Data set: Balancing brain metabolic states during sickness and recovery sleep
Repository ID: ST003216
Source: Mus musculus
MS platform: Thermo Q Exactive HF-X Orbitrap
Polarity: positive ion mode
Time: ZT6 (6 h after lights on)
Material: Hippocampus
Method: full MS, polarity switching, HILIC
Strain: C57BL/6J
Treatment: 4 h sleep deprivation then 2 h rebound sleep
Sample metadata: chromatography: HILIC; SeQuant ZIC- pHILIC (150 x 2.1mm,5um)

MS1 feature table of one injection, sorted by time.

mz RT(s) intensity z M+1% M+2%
690.663 981 3.0e5 - - -
198.923 982 4.5e5 - - -
504.662 983 4.7e5 - - -
466.706 983 2.9e5 - - -
490.751 984 7.3e5 - - -
428.751 984 3.2e5 - - -
96.928 985 3.8e6 - - -
328.794 985 1.9e6 - - -
366.750 985 1.0e6 - - -
390.795 985 7.4e5 - - -
422.716 985 4.3e5 - - -
492.749 985 2.7e5 - - -
590.707 986 3.2e5 - - -
292.837 988 8.1e5 - - -
542.714 988 7.5e5 - - -
642.670 988 3.6e5 - - -
504.758 989 1.1e6 - - -
506.756 989 3.3e5 - - -
135.102 990 3.6e6 - - -
466.802 990 1.6e6 - - -
312.820 990 9.9e5 - - -
526.740 990 5.9e5 - - -
274.865 991 1.7e6 - - -
488.784 991 8.8e5 - - -
642.766 991 6.4e5 - - -
468.800 991 4.0e5 - - -
144.927 991 3.8e5 - - -
680.722 991 3.7e5 - - -
702.704 991 3.4e5 - - -
664.748 992 5.3e5 - - -
296.847 992 3.4e5 - - -
236.909 993 3.1e6 - - -
428.847 993 2.4e6 - - -
450.828 993 1.4e6 - - -
604.810 993 8.1e5 - - -
472.810 993 4.2e5 - - -
176.967 993 3.6e5 - - -
430.844 993 2.9e5 - - -
648.774 993 2.8e5 - - -
390.891 994 2.5e6 - - -
626.792 994 8.3e5 - - -
216.925 994 7.2e5 - - -
802.757 994 3.6e5 - - -
780.774 994 2.9e5 - - -
412.872 995 2.3e6 - - -
258.891 995 5.4e5 - - -
434.855 997 7.3e5 - - -
610.818 997 5.6e5 - - -
566.854 998 9.8e5 - - -
764.801 999 5.0e5 - - -
122.081 1000 2.5e6 - - -
588.836 1000 1.2e6 - - -
786.783 1000 2.8e5 - - -
114.066 1001 5.5e6 - - -
396.899 1001 1.2e6 - - -
176.967 1002 6.1e5 - - -
212.089 1002 4.1e5 - - -
220.935 1003 1.2e6 - - -
572.862 1003 9.6e5 - - -
418.880 1003 3.0e5 - - -
104.071 1006 4.8e6 - - -
132.102 1006 2.5e6 - - -
742.818 1006 5.9e5 - - -
176.975 1007 7.4e5 - - -
176.990 1008 5.4e5 - - -
176.966 1008 5.2e5 - - -
176.977 1008 4.7e5 - - -
176.975 1010 5.0e5 - - -
122.081 1011 2.6e6 - - -
308.091 1012 7.7e5 - - -
147.076 1012 2.8e5 - - -
135.101 1013 3.2e6 - - -
130.050 1013 2.5e6 - - -
132.102 1016 2.3e6 - - -
748.827 1018 5.1e5 - - -
114.066 1019 5.1e6 - - -
122.081 1019 2.4e6 - - -
726.845 1019 1.0e6 - - -
176.967 1019 6.2e5 - - -
212.089 1019 4.0e5 - - -
374.917 1022 5.0e6 - - -
111.117 1022 1.5e6 - - -
130.050 1024 2.9e6 - - -
136.022 1024 1.5e6 - - -
119.085 1024 3.3e5 - - -
550.880 1025 2.7e6 1 5 -
195.001 1027 3.6e5 - - -
902.810 1027 3.3e5 - - -
195.088 1028 3.6e5 - - -
122.081 1029 2.7e6 - - -
98.984 1030 1.0e6 - - -
212.098 1030 9.1e5 - - -
574.826 1030 3.9e5 - - -
132.102 1033 2.5e6 - - -
114.066 1034 5.2e6 - - -
217.998 1034 4.1e6 - - -
199.987 1035 1.2e6 - - -
176.967 1035 5.4e5 - - -
212.090 1035 4.7e5 - - -
132.102 1042 2.6e6 - - -
280.993 1042 8.6e5 - - -
176.966 1044 5.6e5 - - -
135.101 1045 3.1e6 - - -
130.050 1045 2.9e6 - - -
212.102 1045 3.4e5 - - -
97.065 1047 2.8e5 - - -
104.071 1050 4.4e6 - - -
114.066 1051 5.1e6 - - -
178.975 1055 9.4e5 - - -
135.102 1056 3.0e6 - - -
196.002 1056 4.2e5 - - -
130.050 1057 2.8e6 - - -
352.922 1057 3.1e5 - - -
193.992 1057 3.0e5 - - -
212.089 1059 4.4e5 - - -
172.116 1060 2.7e5 - - -
176.967 1061 6.3e5 - - -
132.102 1062 2.5e6 - - -
176.951 1062 5.3e5 - - -
212.069 1062 3.3e5 - - -
217.998 1063 4.0e6 - - -
122.081 1063 2.7e6 - - -
135.101 1064 3.3e6 - - -
124.097 1064 2.4e6 - - -
152.128 1064 2.0e6 - - -
177.054 1064 1.8e6 - - -
132.102 1065 2.4e6 - - -
176.976 1068 6.1e5 - - -
354.939 1069 8.7e5 - - -
212.089 1069 4.0e5 - - -
104.071 1070 4.7e6 - - -
136.062 1071 2.4e6 - - -
193.993 1071 2.8e5 - - -
212.089 1073 4.7e5 - - -
130.050 1075 3.1e6 - - -
143.107 1075 1.5e6 - - -
135.080 1075 2.7e5 - - -
86.060 1077 1.4e6 - - -
212.090 1077 4.8e5 - - -
176.989 1077 4.1e5 - - -
728.806 1078 5.0e5 - - -
374.904 1079 4.3e5 - - -
135.101 1080 3.3e6 - - -
704.862 1081 2.0e6 - - -
176.990 1081 5.9e5 - - -
122.081 1082 2.5e6 - - -
880.826 1082 6.8e5 - - -
212.119 1082 3.9e5 - - -
104.071 1083 4.4e6 - - -
130.050 1083 3.4e6 - - -
176.967 1083 6.8e5 - - -
212.071 1083 3.9e5 - - -
352.922 1083 3.3e5 - - -
904.771 1084 3.3e5 - - -
88.232 1086 3.9e5 - - -
415.931 1086 2.8e5 - - -
132.102 1087 2.1e6 - - -
353.938 1087 9.4e5 - - -
158.961 1088 2.5e6 - - -
98.984 1090 1.1e6 - - -
212.089 1091 3.9e5 - - -
124.097 1092 2.3e6 - - -
411.917 1092 4.0e5 - - -
113.060 1092 3.7e5 - - -
536.884 1092 3.6e5 - - -
217.180 1092 3.5e5 - - -
130.050 1093 3.4e6 - - -
177.054 1093 1.6e6 - - -
176.966 1093 6.5e5 - - -
392.915 1093 2.9e5 - - -
212.089 1095 4.8e5 - - -
257.977 1095 3.9e5 - - -
352.922 1095 3.5e5 - - -
193.992 1095 2.7e5 - - -
104.071 1096 4.6e6 - - -
122.081 1097 2.4e6 - - -
176.977 1097 3.1e5 - - -
552.844 1098 1.5e6 - - -
176.967 1098 7.1e5 - - -
91.054 1099 9.4e5 - - -
176.976 1099 6.2e5 - - -
352.947 1099 2.9e5 - - -
130.050 1100 3.1e6 - - -
98.984 1101 1.1e6 - - -
104.071 1104 4.3e6 - - -
176.967 1104 5.8e5 - - -
114.066 1105 4.7e6 - - -
214.091 1105 2.6e6 - - -
132.102 1105 2.3e6 - - -
176.990 1105 5.7e5 - - -
176.989 1109 2.7e5 - - -
371.101 1112 3.8e6 1 22 16
130.050 1112 3.5e6 - - -
111.117 1112 1.9e6 - - -
199.169 1112 1.9e6 - - -
463.145 1112 1.3e6 - - -
388.127 1112 4.1e5 - - -
194.084 1115 4.6e6 - - -
135.102 1116 3.9e6 - - -
132.102 1116 2.2e6 - - -
